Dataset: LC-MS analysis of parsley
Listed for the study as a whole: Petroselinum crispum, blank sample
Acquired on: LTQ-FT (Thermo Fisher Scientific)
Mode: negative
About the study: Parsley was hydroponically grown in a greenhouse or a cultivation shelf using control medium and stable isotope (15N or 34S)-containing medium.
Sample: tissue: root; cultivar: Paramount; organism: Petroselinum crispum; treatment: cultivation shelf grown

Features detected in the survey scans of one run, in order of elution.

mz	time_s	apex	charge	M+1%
833.3092	2484	7.1e4	-	-
376.1434	2484	2.6e4	-	-
352.1031	2484	2.1e4	-	-
563.1401	2487	6.9e4	-	-
461.2040	2487	5.2e4	-	-
609.1477	2487	3.4e4	-	-
477.1072	2487	3.3e4	-	-
623.1853	2487	2.9e4	-	-
518.1683	2487	1.9e4	-	-
565.1559	2487	1.7e4	-	-
281.1390	2487	1.6e4	-	-
375.1655	2487	1.2e4	-	-
552.1566	2491	9.0e4	1	27
618.2031	2491	3.7e4	-	-
513.1615	2491	3.6e4	-	-
961.3554	2491	3.4e4	-	-
785.2489	2491	3.4e4	-	-
643.2603	2491	3.3e4	-	-
679.1493	2491	2.0e4	-	-
365.0507	2491	2.0e4	-	-
934.2781	2491	1.2e4	-	-
546.1269	2491	1.2e4	-	-
479.1553	2495	1.0e5	1	23
471.1864	2495	7.9e4	-	-
761.2251	2495	6.3e4	1	27
643.0961	2495	3.6e4	-	-
819.2695	2495	2.8e4	1	44
473.2006	2495	1.1e4	-	-
353.0512	2499	1.1e5	-	-
403.1607	2499	3.7e4	-	-
549.1247	2499	3.3e4	-	-
377.1820	2499	1.8e4	-	-
563.8382	2499	1.1e4	-	-
316.0945	2499	9.7e3	-	-
503.1769	2503	6.6e4	-	-
423.1295	2503	5.2e4	-	-
699.2498	2503	4.5e4	-	-
1099.3286	2508	6.5e4	1	60
585.1840	2508	5.4e4	-	-
843.1052	2508	2.0e4	-	-
373.1866	2513	1.0e5	1	22
651.1923	2513	5.1e4	-	-
737.2316	2513	3.6e4	-	-
634.2722	2513	3.5e4	-	-
480.1719	2513	3.5e4	-	-
605.1698	2513	3.3e4	-	-
879.3865	2513	2.7e4	-	-
546.2218	2513	1.9e4	-	-
542.1874	2513	1.9e4	-	-
354.0538	2513	1.8e4	-	-
677.0203	2513	1.4e4	-	-
545.1514	2517	9.9e4	1	24
613.2137	2517	5.1e4	-	-
495.1500	2517	4.2e4	-	-
861.2909	2517	3.4e4	-	-
515.1407	2517	2.9e4	-	-
399.1301	2517	2.5e4	-	-
747.0954	2517	1.3e4	-	-
551.2013	2517	1.1e4	-	-
552.7636	2517	9.6e3	-	-
846.0803	2517	6.5e3	-	-
415.1619	2520	1.9e4	-	-
359.0762	2520	1.8e4	-	-
383.1350	2520	1.2e4	-	-
500.1767	2524	3.9e4	-	-
499.2415	2524	1.6e4	-	-
497.1323	2524	1.5e4	-	-
967.4298	2524	1.3e4	-	-
615.2259	2524	1.0e4	-	-
625.3084	2527	3.7e4	-	-
733.2931	2527	3.4e4	-	-
409.1250	2527	2.6e4	-	-
583.2306	2527	2.2e4	-	-
495.2082	2527	1.4e4	-	-
431.1551	2527	1.3e4	-	-
539.2304	2527	1.1e4	-	-
387.1305	2531	4.4e4	-	-
841.1979	2531	3.4e4	-	-
341.1235	2531	2.2e4	-	-
365.1340	2531	1.8e4	-	-
244.0332	2531	1.2e4	-	-
593.2086	2535	8.2e4	1	25
479.2134	2535	7.4e4	1	19
501.1602	2535	5.0e4	1	20
665.2192	2535	4.1e4	-	-
441.1757	2535	2.2e4	-	-
1117.3740	2535	1.5e4	-	-
443.1200	2535	1.5e4	-	-
363.1286	2535	1.3e4	-	-
794.2722	2535	1.3e4	-	-
717.2611	2535	1.2e4	-	-
590.2495	2535	1.1e4	-	-
375.1658	2535	1.1e4	-	-
475.0907	2535	1.1e4	-	-
585.1812	2539	6.2e4	1	30
695.2177	2539	5.8e4	-	-
421.0804	2539	5.3e4	-	-
641.2108	2539	3.8e4	-	-
575.2349	2539	3.3e4	-	-
593.2833	2539	2.6e4	-	-
367.1031	2539	1.9e4	-	-
345.1548	2539	1.5e4	-	-
622.1763	2543	3.6e4	-	-
181.0717	2543	3.0e4	-	-
556.1306	2543	2.3e4	-	-
750.2093	2543	1.6e4	-	-
671.2579	2543	1.3e4	-	-
397.1141	2543	1.0e4	-	-
959.3764	2546	8.8e4	-	-
528.2292	2546	7.7e4	1	22
594.2779	2546	4.8e4	-	-
1045.3333	2546	3.6e4	1	45
955.3453	2546	3.2e4	1	38
331.0823	2546	3.0e4	-	-
988.2784	2546	2.4e4	-	-
433.1171	2546	2.1e4	-	-
509.1291	2546	2.1e4	-	-
405.1195	2546	1.7e4	-	-
741.2613	2546	1.7e4	-	-
433.1712	2546	7.3e3	-	-
551.1763	2549	6.0e4	1	24
683.2191	2549	5.5e4	-	-
765.2909	2549	1.7e4	-	-
497.2186	2549	8.1e3	-	-
477.1071	2553	8.7e4	1	21
795.1970	2553	7.4e4	1	40
461.2030	2553	5.3e4	1	20
637.1767	2553	5.0e4	1	32
705.2454	2553	2.7e4	-	-
893.2670	2553	2.4e4	-	-
505.1905	2553	1.4e4	-	-
359.1359	2553	1.3e4	-	-
421.2073	2557	3.5e4	-	-
419.1917	2557	2.9e4	-	-
575.2733	2557	2.1e4	-	-
571.2193	2557	1.3e4	-	-
642.2158	2557	1.1e4	-	-
535.1826	2562	1.0e5	1	29
549.1629	2562	3.9e4	-	-
347.1714	2562	2.6e4	-	-
399.1297	2562	1.7e4	-	-
693.2024	2566	9.0e4	1	31
905.3092	2566	8.9e4	1	47
431.1743	2566	5.9e4	-	-
489.1622	2566	4.0e4	-	-
579.1339	2566	3.1e4	-	-
703.2231	2566	2.7e4	-	-
383.1348	2566	1.8e4	-	-
849.2816	2571	2.5e4	-	-
355.0858	2571	2.1e4	-	-
591.2666	2571	1.9e4	-	-
341.1240	2574	8.7e4	-	-
561.1874	2574	5.0e4	-	-
653.2087	2574	4.5e4	1	37
181.0717	2574	4.1e4	-	-
1209.3722	2574	3.9e4	-	-
723.2489	2574	2.8e4	-	-
113.0404	2574	2.3e4	-	-
563.1841	2574	7.9e3	-	-
515.1772	2576	8.0e4	-	-
861.3227	2576	5.4e4	1	47
555.1630	2576	4.7e4	1	22
1168.4326	2576	4.5e4	1	64
514.1871	2576	3.7e4	-	-
562.0776	2576	2.8e4	-	-
961.3106	2576	2.0e4	-	-
1035.3732	2576	2.0e4	-	-
765.3000	2576	1.4e4	-	-
610.5715	2576	1.3e4	-	-
615.8000	2576	1.0e4	-	-
565.4330	2576	9.3e3	-	-
559.4553	2576	8.2e3	-	-
564.9577	2576	6.4e3	-	-
371.1346	2579	9.6e4	1	22
612.6490	2579	2.6e4	-	-
967.4231	2579	2.5e4	-	-
633.1753	2579	2.1e4	-	-
461.2343	2579	1.7e4	-	-
681.2639	2579	1.7e4	-	-
565.0659	2579	1.6e4	-	-
959.6938	2579	1.6e4	-	-
565.0165	2579	1.2e4	-	-
518.8419	2579	1.2e4	-	-
613.6947	2579	1.1e4	-	-
483.7228	2579	1.0e4	-	-
560.7677	2579	8.3e3	-	-
512.2440	2585	2.8e4	-	-
643.2254	2585	2.8e4	-	-
729.2413	2585	1.6e4	-	-
433.1129	2585	1.4e4	-	-
357.1188	2587	6.6e4	-	-
585.1830	2587	3.6e4	-	-
599.1616	2587	3.2e4	-	-
403.1250	2587	2.5e4	-	-
419.1918	2587	1.4e4	-	-
618.2772	2591	4.3e4	-	-
609.1443	2591	4.0e4	-	-
509.2241	2596	8.5e4	-	-
775.2440	2596	6.2e4	-	-
547.1313	2596	2.3e4	-	-
617.2250	2596	1.8e4	-	-
475.1840	2596	1.8e4	-	-
433.1686	2596	6.8e3	-	-
495.2084	2600	5.4e4	1	28
417.1774	2600	3.1e4	-	-
415.1613	2600	2.3e4	-	-
451.0890	2600	2.1e4	-	-
371.1700	2600	9.9e3	-	-
473.1666	2604	6.3e4	1	26
571.2171	2604	3.9e4	1	26
589.2142	2604	3.1e4	-	-
397.1136	2604	2.7e4	-	-
451.0935	2604	1.9e4	-	-
537.2180	2604	1.6e4	-	-
435.1855	2604	1.4e4	-	-
443.1202	2604	1.3e4	-	-
413.1453	2606	8.7e4	1	31
683.1841	2606	4.5e4	-	-
443.0293	2606	4.5e4	-	-
1093.3659	2606	4.4e4	-	-
819.2752	2606	3.4e4	-	-
647.2183	2606	3.1e4	-	-
637.1813	2606	2.9e4	-	-
441.1035	2606	2.1e4	-	-
625.2141	2606	2.1e4	-	-
975.2980	2609	5.0e4	-	-
595.2251	2609	4.6e4	-	-
682.1826	2609	3.5e4	-	-
1061.2885	2609	2.3e4	-	-
661.2002	2609	1.2e4	-	-
123.8397	2609	1.0e4	-	-
547.2399	2612	2.1e4	-	-
629.2519	2612	1.5e4	-	-
619.3300	2612	9.9e3	-	-
1155.3743	2615	3.8e4	-	-
691.2395	2615	3.4e4	-	-
653.1749	2615	3.3e4	-	-
607.1643	2615	2.2e4	-	-
361.1502	2615	1.4e4	-	-
563.8339	2615	1.3e4	-	-
846.0737	2615	9.2e3	-	-
963.3017	2619	8.7e4	1	60
347.1166	2619	6.1e4	-	-
711.2516	2619	5.8e4	1	35
516.9757	2619	2.3e4	-	-
893.2291	2619	1.8e4	-	-
514.1889	2619	1.8e4	-	-
966.1266	2619	1.3e4	-	-
623.1921	2621	1.0e5	1	33
453.1399	2621	9.9e4	-	-
1085.4084	2621	3.1e4	-	-
471.1521	2621	1.8e4	-	-
795.2620	2621	1.3e4	-	-
917.3251	2625	5.6e4	-	-
463.2187	2625	5.3e4	-	-
1081.3225	2625	3.8e4	-	-
641.1778	2625	2.8e4	-	-
1086.3908	2625	1.8e4	-	-
633.2290	2625	1.6e4	-	-
560.3242	2625	1.6e4	-	-
1127.6607	2625	1.4e4	-	-
533.1646	2629	8.0e4	1	28
562.9553	2629	2.4e4	-	-
964.8414	2629	2.4e4	-	-
959.6900	2629	2.0e4	-	-
483.7220	2629	1.2e4	-	-
275.0892	2629	1.0e4	-	-
827.2159	2632	1.0e5	1	53
605.2348	2632	6.0e4	-	-
321.0726	2632	4.3e4	-	-
991.3330	2632	4.1e4	1	50
375.1657	2632	3.9e4	-	-
881.1374	2632	2.1e4	-	-
605.0623	2632	2.1e4	1	32
604.0555	2632	1.4e4	-	-
518.8383	2632	1.4e4	-	-
831.3196	2636	9.3e4	1	39
1061.3866	2636	7.2e4	1	49
645.1661	2636	5.6e4	-	-
987.3257	2636	4.5e4	-	-
231.0776	2636	3.7e4	-	-
465.1404	2636	2.6e4	-	-
573.1242	2636	2.5e4	-	-
605.0571	2636	2.4e4	-	-
589.0958	2636	2.2e4	-	-
404.1097	2636	2.1e4	-	-
849.2849	2636	1.4e4	-	-
591.1932	2640	2.6e4	-	-
847.2935	2640	2.0e4	-	-
707.2330	2640	1.4e4	-	-
595.2237	2643	6.2e3	-	-
543.1717	2647	6.8e4	-	-
843.2072	2647	5.7e4	1	54
569.2439	2647	4.2e4	-	-
693.2551	2647	3.6e4	-	-
497.2245	2647	2.3e4	-	-
991.3446	2647	2.1e4	-	-
435.0621	2647	1.3e4	-	-
347.1708	2647	6.3e3	-	-
761.2638	2650	4.4e4	1	41
763.2050	2650	3.2e4	-	-
885.2937	2650	2.6e4	-	-
561.1976	2650	1.5e4	-	-
709.2634	2650	1.1e4	-	-
771.1962	2652	9.0e4	1	37
609.2180	2652	8.6e4	1	29
1001.2639	2652	3.3e4	-	-
695.1457	2652	3.3e4	-	-
757.3038	2652	2.4e4	-	-
519.2174	2652	1.9e4	-	-
952.2461	2652	1.8e4	-	-
805.2153	2652	1.6e4	-	-
499.2164	2652	9.0e3	-	-
481.2290	2654	6.5e4	1	19
435.1864	2654	5.2e4	-	-
565.1911	2654	5.2e4	1	29
551.2685	2654	4.5e4	-	-
723.1401	2654	3.7e4	-	-
415.0879	2654	3.5e4	-	-
526.1470	2654	1.9e4	-	-
453.1962	2654	1.7e4	-	-
781.3269	2654	1.5e4	-	-
383.1346	2654	1.2e4	-	-
371.0981	2654	8.6e3	-	-
603.1559	2657	9.1e4	1	30
559.1661	2657	4.7e4	-	-
591.0118	2657	4.0e4	-	-
475.1823	2657	4.0e4	-	-
509.2235	2662	7.8e4	1	26
593.2817	2662	4.7e4	1	30
867.2120	2662	1.7e4	-	-
503.2489	2662	1.6e4	-	-
463.2172	2662	1.2e4	-	-
857.1992	2662	1.1e4	-	-
419.1921	2666	2.2e4	-	-
501.2307	2666	1.7e4	-	-
461.2363	2666	1.3e4	-	-
727.1973	2670	8.5e4	1	34
599.1984	2670	7.1e4	-	-
661.1790	2670	6.4e4	1	34
415.1607	2670	2.8e4	-	-
473.0385	2670	2.0e4	-	-
661.2723	2674	9.6e4	1	34
514.1200	2674	5.7e4	1	26
417.1766	2674	4.9e4	1	25
705.2248	2674	4.7e4	-	-
580.1662	2674	3.5e4	-	-
961.2259	2674	2.8e4	-	-
477.1973	2674	2.2e4	-	-
691.2291	2674	2.1e4	-	-
371.1701	2674	1.9e4	-	-
905.2321	2674	1.2e4	-	-
435.0949	2674	9.5e3	-	-
482.1048	2674	9.0e3	-	-
487.1809	2678	7.1e4	1	20
509.1311	2678	5.0e4	-	-
621.1827	2678	4.5e4	-	-
441.1969	2678	4.4e4	-	-
563.1046	2678	2.6e4	-	-
585.1823	2678	2.6e4	-	-
729.0955	2678	1.6e4	-	-
715.2413	2678	1.3e4	-	-
1059.3137	2683	2.5e4	-	-
375.1658	2683	2.4e4	-	-
287.0333	2683	2.1e4	-	-
397.1141	2683	1.7e4	-	-
659.2192	2683	1.2e4	-	-
593.2085	2687	6.5e4	1	29
611.1610	2687	6.4e4	-	-
431.0981	2687	5.3e4	-	-
589.0863	2687	4.8e4	-	-
833.2870	2687	3.1e4	-	-
609.1281	2687	1.2e4	-	-
575.2727	2687	1.1e4	-	-
549.2482	2691	8.0e4	-	-
494.1518	2691	6.1e4	-	-
779.2331	2691	5.8e4	-	-
443.1922	2691	5.2e4	-	-
477.1619	2691	3.9e4	-	-
525.1850	2691	3.0e4	-	-
903.2989	2691	1.6e4	-	-
687.2299	2696	8.2e4	-	-
479.1190	2696	5.1e4	-	-
801.2629	2696	3.5e4	-	-
573.1815	2696	3.1e4	-	-
513.2544	2696	2.7e4	-	-
802.2555	2696	1.6e4	-	-
643.2616	2699	3.3e4	-	-
704.9879	2699	1.8e4	-	-
563.8373	2699	1.7e4	-	-
704.7228	2699	6.4e3	-	-
661.1975	2703	1.1e5	1	32
1099.3690	2703	5.6e4	1	58
805.1110	2703	3.5e4	-	-
727.1706	2703	2.9e4	-	-
515.1772	2703	2.9e4	-	-
612.6493	2703	2.8e4	-	-
1120.6383	2703	2.7e4	-	-
141.0403	2703	2.5e4	-	-
615.1908	2703	2.3e4	-	-
